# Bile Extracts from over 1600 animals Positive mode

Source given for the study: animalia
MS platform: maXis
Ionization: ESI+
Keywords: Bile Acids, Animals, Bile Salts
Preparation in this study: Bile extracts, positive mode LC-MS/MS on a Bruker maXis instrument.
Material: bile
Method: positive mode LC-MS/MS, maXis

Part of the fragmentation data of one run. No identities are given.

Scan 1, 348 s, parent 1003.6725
Mz = [104.1105, 184.0745, 185.0772, 459.2493, 490.3228, 496.3359, 497.3404, 508.3383, 509.3400, 510.3510, 512.3745, 518.3193, 1003.6720];
y = [8, 100, 6, 2, 2, 31, 9, 45, 12, 3, 2, 4, 5];

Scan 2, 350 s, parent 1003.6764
Mz = [104.1118, 184.0741, 185.0783, 313.2641, 454.2896, 459.2481, 490.3291, 496.3404, 497.3368, 508.3388, 509.3410, 518.3181, 519.3257, 530.3242];
y = [8, 100, 8, 4, 4, 7, 3, 30, 9, 39, 12, 15, 6, 7];

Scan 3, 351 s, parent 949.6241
Mz = [104.1101, 184.0748, 185.0767, 459.2501, 478.3282, 496.3372, 497.3423, 498.3408, 518.3219, 519.3235];
y = [11, 35, 2, 4, 5, 100, 28, 5, 10, 2];

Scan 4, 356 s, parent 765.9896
Mz = [104.1101, 105.1142, 184.0751, 459.2451, 460.2479, 461.2424, 478.3320, 496.3366, 497.3411, 518.3196, 519.3210, 520.3325, 522.3527, 544.3260];
y = [38, 3, 32, 52, 9, 3, 3, 25, 5, 100, 29, 5, 7, 5];

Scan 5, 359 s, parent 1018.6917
Mz = [104.1110, 184.0751, 459.2480, 478.3268, 496.3378, 497.3420, 498.3429, 504.3435, 518.3186, 519.3240, 522.3528, 523.3567, 524.3608, 1018.6912];
y = [23, 64, 8, 7, 100, 27, 5, 5, 19, 12, 90, 28, 6, 9];

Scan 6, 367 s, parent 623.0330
Mz = [184.0757, 331.9495, 351.9605, 393.9704, 413.9782, 415.9726, 455.9878, 475.9964, 477.9877, 478.9846, 540.0062, 541.0059, 558.0176, 623.0321];
y = [100, 8, 8, 19, 10, 9, 17, 16, 34, 8, 72, 12, 28, 71];

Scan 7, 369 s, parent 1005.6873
Mz = [104.1103, 184.0750, 473.2557, 478.3290, 482.3662, 496.3369, 497.3425, 508.3769, 510.3528, 511.3593, 512.3582, 522.3495, 532.3344, 1005.6931];
y = [27, 86, 5, 7, 5, 80, 22, 8, 100, 22, 7, 5, 18, 11];

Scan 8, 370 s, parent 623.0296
Mz = [184.0747, 290.9278, 331.9481, 351.9572, 393.9709, 413.9762, 415.9739, 455.9855, 475.9935, 477.9859, 540.0052, 541.0073, 558.0168, 623.0303];
y = [71, 8, 11, 9, 28, 18, 17, 22, 27, 43, 92, 11, 34, 100];

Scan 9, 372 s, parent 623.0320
Mz = [184.0755, 289.9422, 331.9529, 351.9606, 393.9727, 413.9751, 415.9709, 455.9889, 475.9950, 477.9883, 540.0073, 541.0081, 558.0154, 623.0330];
y = [40, 9, 13, 17, 22, 18, 15, 20, 22, 41, 100, 17, 36, 90];

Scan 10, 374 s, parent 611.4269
Mz = [95.0908, 104.1090, 184.0739, 217.0365, 233.0814, 317.2077, 318.2083, 319.2131, 320.2245, 321.2359, 339.1805, 341.2831, 557.2828];
y = [3, 4, 79, 2, 2, 100, 15, 4, 2, 2, 3, 5, 2];

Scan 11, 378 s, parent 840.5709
Mz = [104.1100, 146.9837, 164.9946, 184.0752, 341.3032, 342.3093, 485.2583, 487.2783, 488.2808, 489.2868, 544.3367, 546.3497, 547.3539, 548.3542];
y = [5, 36, 3, 7, 20, 4, 5, 79, 15, 3, 5, 100, 22, 5];

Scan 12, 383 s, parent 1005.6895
Mz = [104.1116, 184.0756, 185.0766, 506.3634, 524.3688, 525.3741, 526.3763];
y = [13, 32, 2, 5, 100, 33, 6];

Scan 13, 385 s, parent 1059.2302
Mz = [104.1125, 184.0723, 487.2695, 524.3691, 525.3738, 526.3696, 536.3679, 546.3500, 547.3576, 548.3608, 627.4670, 1047.7397, 1048.7515, 1049.7563];
y = [19, 11, 6, 100, 28, 6, 4, 73, 23, 4, 4, 29, 15, 5];

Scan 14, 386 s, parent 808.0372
Mz = [104.1114, 105.1183, 133.0883, 177.1159, 184.0284, 184.0742, 487.1857, 487.2788, 488.2805, 546.2471, 546.3530, 547.3542, 548.3607, 788.5522];
y = [32, 3, 4, 3, 3, 37, 3, 34, 13, 7, 100, 33, 6, 3];

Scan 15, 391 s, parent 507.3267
Mz = [104.1116, 125.0040, 127.0404, 137.0507, 155.0713, 163.0159, 171.0644, 184.0750, 232.0891, 313.2685, 381.1834, 421.2059, 461.2500, 507.3274];
y = [3, 1, 1, 1, 1, 1, 2, 14, 1, 1, 3, 1, 1, 100];

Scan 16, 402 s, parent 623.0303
Mz = [184.0741, 283.0236, 331.9536, 351.9631, 393.9688, 413.9734, 415.9677, 455.9875, 475.9901, 477.9876, 540.0054, 541.0103, 558.0155, 623.0347];
y = [24, 8, 12, 9, 23, 19, 12, 17, 26, 33, 86, 13, 30, 100];

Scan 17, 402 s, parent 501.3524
Mz = [104.1142, 105.0399, 120.9637, 146.0693, 184.0759, 185.0783, 186.0813, 233.1440, 314.1388, 319.1552, 386.2148, 461.2863, 483.3486, 501.3583];
y = [5, 4, 6, 4, 55, 13, 4, 4, 3, 4, 5, 4, 4, 100];

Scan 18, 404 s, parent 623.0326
Mz = [184.0723, 331.9520, 351.9553, 373.9604, 393.9703, 413.9748, 415.9695, 455.9854, 475.9959, 477.9883, 540.0054, 541.0093, 558.0167, 623.0311];
y = [18, 13, 12, 9, 27, 16, 12, 17, 25, 44, 98, 12, 34, 100];

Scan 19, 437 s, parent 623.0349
Mz = [289.9411, 331.9531, 351.9557, 353.9551, 393.9700, 413.9785, 415.9734, 455.9872, 475.9926, 477.9898, 540.0038, 541.0056, 558.0175, 623.0326];
y = [7, 9, 8, 9, 27, 13, 18, 20, 20, 32, 100, 13, 33, 89];

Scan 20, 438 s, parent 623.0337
Mz = [184.0727, 331.9537, 351.9487, 353.9494, 393.9717, 413.9759, 415.9722, 455.9834, 475.9929, 477.9895, 540.0062, 541.0105, 558.0175, 623.0317];
y = [8, 15, 10, 8, 29, 12, 17, 17, 26, 37, 100, 14, 36, 96];

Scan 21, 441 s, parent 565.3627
Mz = [104.1153, 148.0068, 184.0710, 301.1109, 435.3064, 436.2936, 463.3059, 521.3021, 522.3182, 528.3078, 548.3589, 563.3117, 563.3797, 565.3625];
y = [6, 6, 25, 4, 14, 6, 4, 6, 5, 4, 4, 4, 11, 100];

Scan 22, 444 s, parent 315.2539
Mz = [95.0911, 97.0455, 125.0056, 162.0980, 184.0737, 185.0788, 211.1583, 236.2419, 253.1972, 257.9653, 264.2642, 313.2023];
y = [12, 7, 8, 6, 100, 7, 6, 8, 6, 5, 24, 9];

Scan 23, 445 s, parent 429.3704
Mz = [109.1090, 110.0255, 131.0824, 137.0922, 158.9664, 163.0822, 165.0938, 166.0958, 167.0942, 168.0730, 179.1126, 184.0761, 205.1189, 245.0872];
y = [6, 3, 2, 3, 3, 4, 100, 10, 4, 2, 5, 12, 5, 3];

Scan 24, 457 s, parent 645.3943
Mz = [125.0046, 165.0954, 184.0754, 199.0249, 205.1228, 451.3088, 451.3501, 452.3617, 467.3340, 469.3684, 587.2783, 627.3318, 627.3918, 643.3781];
y = [3, 2, 100, 11, 3, 5, 15, 4, 2, 6, 2, 2, 7, 4];

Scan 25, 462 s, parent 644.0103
Mz = [148.1252, 163.0049, 165.0968, 184.0756, 199.0233, 236.2433, 264.2695, 451.3588, 467.1952, 467.3489, 468.2798, 468.3424, 469.3548, 470.3580];
y = [6, 6, 7, 92, 55, 10, 42, 8, 6, 100, 6, 33, 9, 7];

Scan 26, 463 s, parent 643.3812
Mz = [180.9840, 181.0164, 184.0730, 199.0216, 252.2830, 264.2666, 451.3084, 451.3511, 464.4499, 467.3455, 468.2916, 468.3433, 469.3684, 643.3824];
y = [6, 7, 27, 64, 7, 21, 7, 5, 6, 87, 9, 16, 7, 100];

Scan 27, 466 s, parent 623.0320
Mz = [179.0721, 331.9584, 393.9708, 413.9722, 415.9701, 445.3647, 446.3721, 455.9913, 475.9944, 477.9887, 540.0055, 540.9963, 558.0162, 623.0319];
y = [41, 10, 19, 18, 21, 62, 18, 18, 26, 29, 100, 9, 30, 91];

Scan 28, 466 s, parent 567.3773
Mz = [148.0091, 158.9706, 184.0763, 193.2014, 301.1213, 303.2599, 311.1584, 437.3125, 438.3139, 503.3206, 524.2997, 549.3288, 565.3443, 567.3785];
y = [6, 5, 7, 4, 7, 4, 4, 18, 4, 4, 4, 4, 5, 100];

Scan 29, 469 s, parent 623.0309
Mz = [179.0698, 331.9525, 353.9495, 393.9710, 413.9741, 415.9758, 445.3652, 455.9847, 475.9906, 477.9888, 540.0051, 541.0058, 558.0123, 623.0287];
y = [8, 13, 9, 24, 19, 17, 25, 26, 29, 38, 100, 11, 33, 87];

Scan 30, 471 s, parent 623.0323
Mz = [179.0707, 331.9528, 393.9721, 413.9746, 415.9688, 445.3647, 455.9849, 457.9888, 475.9950, 477.9868, 540.0043, 541.0102, 558.0164, 623.0315];
y = [12, 17, 28, 19, 20, 21, 27, 9, 26, 44, 100, 10, 37, 93];

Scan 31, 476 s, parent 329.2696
Mz = [125.0032, 152.0646, 184.0131, 184.0746, 185.0827, 222.2285, 236.2378, 237.2419, 238.2412, 264.2677, 265.2781, 327.0882];
y = [6, 5, 4, 100, 6, 15, 35, 21, 7, 11, 5, 11];

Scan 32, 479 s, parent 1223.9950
Mz = [423.3203, 424.3237, 425.3266, 441.3317, 442.3351, 464.3472, 823.6551, 824.6567];
y = [100, 29, 4, 32, 10, 4, 6, 4];

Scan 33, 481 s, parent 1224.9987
Mz = [423.3204, 424.3229, 425.3280, 441.3317, 442.3356, 443.3395, 464.3516, 465.3495, 697.5245, 823.6526, 824.6590];
y = [100, 28, 6, 35, 12, 2, 7, 3, 2, 4, 2];

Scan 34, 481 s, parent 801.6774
Mz = [104.1044, 168.0757, 184.0742, 185.0837, 305.9832, 306.9796, 365.3149, 383.3196, 399.2451, 401.2221, 401.3401, 402.2784, 402.3412, 403.3436];
y = [4, 4, 69, 4, 10, 3, 4, 7, 7, 3, 100, 6, 41, 5];

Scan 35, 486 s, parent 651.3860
Mz = [116.9955, 132.9906, 143.0071, 159.0028, 184.0730, 205.0081, 209.0534, 221.0052, 223.0166, 227.0769, 452.3712, 453.3774, 475.3520, 651.3841];
y = [5, 16, 4, 4, 10, 9, 6, 10, 23, 4, 6, 4, 5, 100];

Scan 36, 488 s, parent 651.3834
Mz = [104.9972, 116.9973, 131.0094, 132.9888, 159.0045, 162.9972, 174.9978, 205.0118, 209.0538, 221.0060, 223.0184, 452.3642, 475.3479, 651.3779];
y = [11, 3, 3, 7, 7, 9, 4, 6, 5, 9, 24, 9, 4, 100];

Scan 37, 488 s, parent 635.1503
Mz = [96.0962, 165.0941, 195.0906, 201.0135, 257.9486, 278.0179, 327.2069, 341.2683, 632.4349, 633.1554, 635.1534];
y = [5, 7, 6, 5, 5, 8, 5, 6, 9, 100, 34];

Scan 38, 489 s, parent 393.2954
Mz = [148.9877, 149.0248, 150.0240, 184.0707, 190.0517, 281.1740, 348.2794, 393.2906];
y = [7, 100, 6, 6, 4, 19, 4, 94];

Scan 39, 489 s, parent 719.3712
Mz = [159.0049, 184.0746, 185.0796, 223.0211, 331.2220, 393.2940, 394.2960, 413.2580, 651.3906, 652.2737, 652.3283, 652.3926, 653.4047, 716.5116];
y = [6, 100, 8, 6, 6, 94, 16, 12, 90, 6, 8, 26, 10, 6];

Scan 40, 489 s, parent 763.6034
Mz = [184.0744, 185.0767, 281.1733, 377.3036, 393.2958, 394.2307, 394.2998, 395.2970, 413.2747, 514.4644, 638.4539, 639.4581, 697.5202, 698.5187];
y = [39, 4, 4, 2, 100, 3, 22, 5, 2, 3, 8, 2, 4, 4];

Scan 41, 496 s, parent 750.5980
Mz = [184.0748, 301.1379, 303.9113, 360.3102, 413.2646, 414.2692, 415.2371, 415.2742];
y = [18, 8, 2, 2, 100, 24, 4, 4];

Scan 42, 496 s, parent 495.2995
Mz = [101.0656, 104.1118, 125.0028, 151.1119, 158.1574, 158.9668, 184.0367, 184.0739, 211.0980, 229.9559, 268.2950, 270.3123, 369.1295, 495.2925];
y = [4, 4, 4, 4, 4, 6, 8, 100, 4, 4, 5, 4, 7, 21];

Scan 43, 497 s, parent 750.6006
Mz = [184.0766, 185.0758, 189.0176, 216.9292, 301.1392, 413.1439, 413.2610, 414.1781, 414.2176, 414.2653, 415.1961, 415.2594, 441.3283, 452.3528];
y = [22, 5, 7, 4, 12, 5, 100, 3, 5, 30, 4, 3, 4, 5];

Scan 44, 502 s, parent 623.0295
Mz = [289.9431, 331.9506, 351.9495, 393.9689, 413.9778, 415.9719, 455.9816, 475.9941, 477.9898, 495.9983, 540.0060, 541.0059, 558.0165, 623.0330];
y = [14, 20, 10, 28, 17, 12, 21, 29, 40, 9, 100, 10, 41, 88];

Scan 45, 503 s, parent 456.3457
Mz = [152.1388, 184.8915, 198.0688, 198.1490, 199.1469, 274.1508, 300.2199, 301.2353, 327.2697, 344.2153, 400.2724, 401.2881, 413.2776, 456.3441];
y = [12, 10, 5, 100, 15, 7, 7, 9, 5, 9, 27, 5, 7, 21];

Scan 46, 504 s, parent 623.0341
Mz = [287.9444, 291.9449, 331.9518, 393.9703, 395.9605, 413.9811, 415.9716, 455.9787, 475.9897, 477.9915, 540.0067, 541.0030, 558.0245, 623.0322];
y = [9, 8, 17, 35, 10, 13, 18, 17, 26, 44, 100, 11, 38, 72];

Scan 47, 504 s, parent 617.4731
Mz = [151.1198, 184.0797, 195.1027, 209.1156, 317.1994, 335.1766, 335.2135, 413.9689, 477.9832, 540.0043, 558.0148, 614.4705, 615.4539, 617.4650];
y = [7, 7, 7, 5, 6, 7, 38, 6, 8, 14, 10, 6, 27, 100];

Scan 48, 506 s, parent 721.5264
Mz = [146.9851, 184.0240, 184.0741, 185.0829, 200.9491, 252.2644, 264.2599, 265.2674, 266.2715, 540.4432, 651.3720, 652.3918, 718.5398, 721.5259];
y = [11, 8, 100, 9, 8, 8, 16, 27, 7, 7, 8, 8, 12, 57];

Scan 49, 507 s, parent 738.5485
Mz = [125.0095, 176.9815, 184.0763, 218.9217, 226.9450, 242.8541, 413.2498, 484.3223, 485.3513, 602.3064, 651.4091, 736.3969, 736.4991, 738.5513];
y = [2, 1, 4, 1, 1, 1, 2, 1, 1, 1, 2, 1, 1, 100];

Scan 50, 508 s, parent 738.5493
Mz = [97.0302, 125.9973, 147.1222, 184.0347, 184.0729, 186.0637, 369.1136, 405.3104, 483.3112, 556.4945, 735.5059, 736.5115, 736.5621, 738.5479];
y = [2, 2, 3, 2, 5, 2, 2, 2, 2, 2, 3, 2, 2, 100];

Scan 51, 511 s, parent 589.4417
Mz = [101.0677, 127.0417, 158.9662, 184.8897, 195.0934, 205.0366, 281.2889, 316.8676, 320.8705, 463.2744, 464.3207, 586.2955, 587.4898, 589.4468];
y = [5, 4, 6, 5, 3, 4, 5, 4, 3, 4, 4, 8, 4, 100];

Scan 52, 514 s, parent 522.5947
Mz = [104.1102, 145.1022, 184.0717, 184.8987, 252.8678, 255.2497, 268.2943, 269.2956, 270.3100, 296.3371, 298.3450, 299.3578, 455.2634, 522.5948];
y = [4, 3, 18, 3, 3, 2, 3, 2, 3, 3, 7, 3, 2, 100];

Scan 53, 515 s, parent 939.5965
Mz = [184.0769, 200.9525, 216.9245, 226.9491, 301.1695, 362.8900, 388.8539, 430.9097, 661.4017, 662.4265, 711.5337, 738.5560, 937.5815, 939.6005];
y = [2, 1, 1, 1, 1, 1, 1, 1, 2, 1, 1, 1, 3, 100];

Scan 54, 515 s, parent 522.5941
Mz = [104.1112, 124.9999, 184.0411, 184.0742, 184.8903, 236.2388, 264.2700, 268.3000, 269.3015, 270.3142, 271.3210, 296.3365, 298.3354, 522.5933];
y = [3, 3, 4, 13, 4, 2, 2, 3, 4, 5, 4, 3, 5, 100];

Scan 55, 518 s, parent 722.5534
Mz = [158.9690, 164.9220, 184.0464, 184.0722, 200.9469, 203.0522, 226.9526, 227.0461, 284.8057, 560.5054, 651.3687, 652.3911, 719.5464, 722.5510];
y = [2, 2, 3, 23, 2, 3, 6, 2, 2, 2, 2, 2, 2, 100];

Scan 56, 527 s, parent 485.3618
Mz = [184.0727, 184.8898, 185.8823, 226.9628, 244.8433, 261.2159, 311.0685, 464.1935, 485.3564];
y = [6, 10, 5, 5, 4, 5, 4, 4, 100];

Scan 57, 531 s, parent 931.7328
Mz = [175.1507, 200.9644, 226.9539, 313.1784, 430.3336, 456.8172, 469.3373, 470.3348, 470.3709, 485.2941, 485.3621, 486.2961, 486.3535, 697.5046];
y = [4, 3, 17, 4, 4, 4, 13, 4, 8, 20, 100, 5, 17, 5];

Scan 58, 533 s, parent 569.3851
Mz = [135.0025, 158.9651, 184.8944, 198.0763, 200.9578, 226.9553, 252.8754, 302.2886, 383.3224, 566.3990, 566.5308, 566.6216, 567.4155, 569.3882];
y = [7, 21, 7, 6, 7, 32, 5, 4, 5, 5, 7, 6, 6, 100];

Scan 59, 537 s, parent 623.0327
Mz = [226.9508, 311.2924, 393.9711, 413.9786, 414.9559, 455.9798, 475.9967, 477.9943, 478.9649, 540.0084, 541.0096, 558.0208, 621.4371, 623.0269];
y = [18, 30, 35, 31, 13, 29, 23, 41, 13, 100, 14, 42, 15, 97];

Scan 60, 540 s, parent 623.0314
Mz = [216.9229, 226.9516, 351.9578, 393.9596, 413.9774, 415.9801, 455.9836, 475.9892, 477.9922, 478.9728, 540.0034, 540.9949, 558.0206, 623.0291];
y = [19, 21, 28, 22, 22, 27, 31, 26, 47, 15, 100, 17, 41, 100];

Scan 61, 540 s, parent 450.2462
Mz = [95.0949, 111.1048, 165.9802, 167.9948, 184.8892, 187.0411, 193.9650, 194.0098, 212.0261, 213.0314, 283.2633, 284.2297, 284.2649, 328.7957];
y = [4, 5, 19, 12, 13, 8, 5, 62, 19, 6, 100, 5, 23, 4];

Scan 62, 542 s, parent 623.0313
Mz = [216.9208, 226.9560, 331.9538, 340.3612, 373.9651, 393.9687, 413.9671, 415.9757, 455.9764, 475.9843, 477.9756, 540.0076, 558.0247, 623.0277];
y = [16, 18, 18, 19, 19, 23, 20, 19, 22, 21, 27, 100, 33, 76];

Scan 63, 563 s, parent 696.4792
Mz = [158.9574, 173.1297, 200.9490, 216.9238, 249.0967, 255.1319, 269.2343, 560.4264, 560.5005, 561.4421, 561.5042, 562.4948, 694.4868, 694.5524];
y = [8, 3, 4, 10, 3, 3, 4, 18, 100, 11, 35, 8, 4, 3];

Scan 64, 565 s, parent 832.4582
Mz = [158.9205, 158.9651, 184.0685, 216.9334, 226.9518, 227.9639, 294.9393, 560.4267, 560.4941, 561.4832, 762.5242, 766.5300, 830.6993, 832.4658];
y = [7, 20, 7, 7, 100, 5, 13, 8, 13, 13, 5, 5, 5, 6];

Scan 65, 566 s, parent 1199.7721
Mz = [226.9431, 347.0884, 352.8917, 490.8968, 561.3197, 746.8798, 1197.7614, 1199.7804];
y = [3, 2, 4, 3, 3, 3, 13, 100];

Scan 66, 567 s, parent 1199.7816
Mz = [158.9517, 200.9509, 226.9537, 420.8760, 739.4581, 900.5225, 1197.7334, 1199.7853];
y = [4, 3, 14, 3, 3, 3, 4, 100];

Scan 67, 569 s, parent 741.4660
Mz = [158.9692, 200.9516, 226.9482, 232.9240, 243.9330, 299.1639, 439.2091, 457.1426, 467.3141, 495.2765, 627.4009, 628.4044, 670.4548, 741.4714];
y = [3, 5, 2, 2, 2, 2, 2, 3, 2, 2, 7, 4, 2, 100];

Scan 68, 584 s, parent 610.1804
Mz = [167.0566, 200.9522, 221.0820, 225.0452, 239.0954, 240.1006, 285.0113, 299.0593, 300.0649, 303.0204, 355.0688, 356.0712, 357.0665, 418.9914];
y = [57, 31, 13, 13, 86, 17, 43, 63, 14, 23, 100, 28, 17, 21];

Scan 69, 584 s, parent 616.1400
Mz = [158.9541, 167.0610, 216.9203, 218.9208, 222.0980, 287.0099, 288.0038, 301.0544, 356.0592, 358.0604, 376.0566, 613.4821, 614.4820, 616.1429];
y = [13, 27, 23, 18, 13, 12, 12, 12, 13, 15, 14, 60, 42, 100];

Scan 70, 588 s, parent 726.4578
Mz = [685.4337, 686.4371, 687.4396];
y = [100, 46, 10];

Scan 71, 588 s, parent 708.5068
Mz = [200.9467, 439.1960, 495.1873, 495.2677, 496.2611, 551.2381, 551.3281, 552.3314, 607.2906, 607.3875, 608.3875, 639.4965, 663.4582, 664.4521];
y = [12, 25, 9, 100, 23, 12, 93, 27, 8, 77, 25, 12, 39, 18];

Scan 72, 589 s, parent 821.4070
Mz = [156.9979, 158.0939, 158.1611, 158.9684, 226.9504, 282.2912, 685.1997, 685.2459, 685.2983, 685.4326, 686.2827, 686.4363, 687.3920, 687.4508];
y = [3, 2, 3, 4, 9, 3, 3, 8, 6, 100, 3, 41, 6, 14];

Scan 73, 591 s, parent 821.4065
Mz = [158.1955, 158.9682, 184.0646, 216.9220, 226.9206, 226.9467, 290.9435, 309.1546, 312.0382, 685.4268, 686.4287, 687.4393, 703.4128, 751.0395];
y = [9, 10, 4, 7, 5, 13, 4, 4, 5, 100, 40, 14, 5, 6];

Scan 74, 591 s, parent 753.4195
Mz = [120.9964, 208.8959, 216.9215, 226.9475, 227.9561, 363.8859, 559.5051, 583.4455, 615.4828, 616.5128, 685.1860, 685.4274, 686.4396, 687.4232];
y = [6, 6, 7, 16, 6, 6, 8, 5, 13, 7, 7, 100, 26, 11];

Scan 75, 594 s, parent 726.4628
Mz = [685.4333, 686.4360, 687.4415, 726.4624];
y = [100, 43, 10, 2];

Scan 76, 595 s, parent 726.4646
Mz = [685.4355, 686.4409, 687.4380, 726.4655];
y = [100, 47, 11, 3];

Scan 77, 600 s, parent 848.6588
Mz = [142.9418, 158.9661, 216.9245, 226.9181, 226.9509, 256.2484, 281.9428, 440.9109, 553.4808, 668.6166, 848.6583];
y = [4, 8, 12, 6, 33, 5, 5, 5, 4, 4, 100];

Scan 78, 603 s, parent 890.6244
Mz = [158.9652, 166.8785, 226.9530, 528.9264, 722.5554, 822.4363, 822.4935, 822.6352, 823.5186, 823.6514, 824.6483, 825.4852, 825.6487, 826.6561];
y = [11, 5, 16, 5, 6, 5, 6, 100, 9, 54, 13, 5, 8, 7];

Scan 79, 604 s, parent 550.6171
Mz = [158.9651, 177.0809, 213.0146, 236.2372, 250.1761, 298.3434, 344.9214, 547.5304, 550.6230];
y = [7, 6, 6, 7, 6, 7, 6, 6, 100];

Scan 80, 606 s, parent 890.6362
Mz = [158.9632, 200.9249, 200.9521, 216.9187, 226.9545, 283.9853, 310.9899, 430.9160, 822.6440, 823.6475, 824.5038, 824.5878, 824.6392, 825.6474];
y = [16, 7, 8, 6, 30, 5, 5, 7, 100, 61, 7, 10, 19, 7];

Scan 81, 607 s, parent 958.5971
Mz = [164.9204, 216.9234, 226.9440, 294.9454, 336.8758, 430.9253, 622.9808, 821.6539, 822.5208, 822.6459, 823.5029, 823.6508, 824.4810, 824.6484];
y = [9, 10, 19, 5, 5, 7, 6, 6, 13, 100, 9, 42, 8, 16];

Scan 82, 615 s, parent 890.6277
Mz = [158.9664, 164.9065, 216.9099, 216.9376, 226.9097, 226.9533, 294.9313, 755.5056, 757.5685, 822.6473, 823.6436, 824.4800, 824.6597];
y = [37, 5, 5, 6, 8, 100, 5, 5, 5, 44, 23, 5, 9];

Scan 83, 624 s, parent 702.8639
Mz = [135.0041, 158.9660, 218.9150, 226.9515, 227.9596, 294.9062, 298.0169, 336.2585, 350.3205, 362.9208, 365.0218, 430.9359, 632.5695];
y = [3, 34, 2, 100, 3, 3, 3, 2, 2, 11, 2, 3, 2];

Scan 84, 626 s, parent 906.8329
Mz = [158.9660, 200.9498, 226.9506, 232.9097, 294.8781, 294.9472, 362.9247, 430.9025, 498.9132, 704.6371, 705.6310, 836.6660, 837.6713, 838.6741];
y = [9, 6, 100, 6, 6, 9, 44, 24, 7, 7, 7, 26, 19, 8];

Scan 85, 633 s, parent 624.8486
Mz = [158.9620, 216.8940, 216.9211, 226.9448, 236.2327, 237.2269, 247.9400, 254.2435, 413.9546, 477.9917, 539.9940, 621.8898, 622.0313, 623.0282];
y = [15, 9, 11, 14, 8, 7, 7, 7, 7, 10, 30, 8, 100, 29];

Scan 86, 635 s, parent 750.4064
Mz = [216.9253, 226.9521, 616.5527, 617.5767, 618.5040, 693.3660, 709.3781, 710.3094, 710.3799, 711.1185, 711.3764, 712.3798, 747.5481, 750.4053];
y = [7, 9, 6, 11, 5, 6, 100, 11, 46, 5, 69, 24, 6, 7];

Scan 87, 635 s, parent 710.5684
Mz = [109.0310, 200.9332, 200.9497, 216.9124, 226.9547, 437.1743, 495.2417, 642.3967, 642.4755, 642.5737, 643.5804, 644.4839, 644.5294, 644.5863];
y = [5, 8, 13, 7, 6, 5, 6, 5, 19, 100, 52, 7, 8, 12];

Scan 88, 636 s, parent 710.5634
Mz = [135.0082, 200.9542, 216.9191, 226.9540, 294.9421, 495.2625, 642.3380, 642.4482, 642.5758, 643.5148, 643.5829, 644.5291, 644.6072, 646.4729];
y = [5, 7, 7, 15, 9, 5, 6, 8, 100, 14, 34, 6, 10, 5];

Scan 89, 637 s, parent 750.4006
Mz = [216.9205, 226.9497, 378.2315, 616.4967, 616.5595, 617.5026, 617.5547, 709.2517, 709.3755, 710.3208, 710.3825, 711.3792, 712.3829, 750.3898];
y = [7, 8, 7, 6, 32, 7, 14, 8, 100, 8, 47, 50, 18, 7];

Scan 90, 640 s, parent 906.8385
Mz = [158.9608, 164.9249, 200.9537, 216.9270, 226.9043, 226.9517, 227.9606, 294.9392, 362.8791, 362.9222, 430.9148, 836.6559, 837.6405, 837.7132];
y = [9, 6, 6, 8, 5, 100, 6, 16, 6, 30, 22, 16, 10, 7];

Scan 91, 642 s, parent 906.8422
Mz = [158.9674, 226.9524, 227.9561, 294.9305, 362.9254, 363.9400, 420.9588, 430.8546, 430.9166, 498.8976, 566.8890, 649.3683, 836.6088, 836.6714];
y = [18, 100, 5, 11, 34, 4, 4, 4, 24, 9, 7, 4, 5, 7];
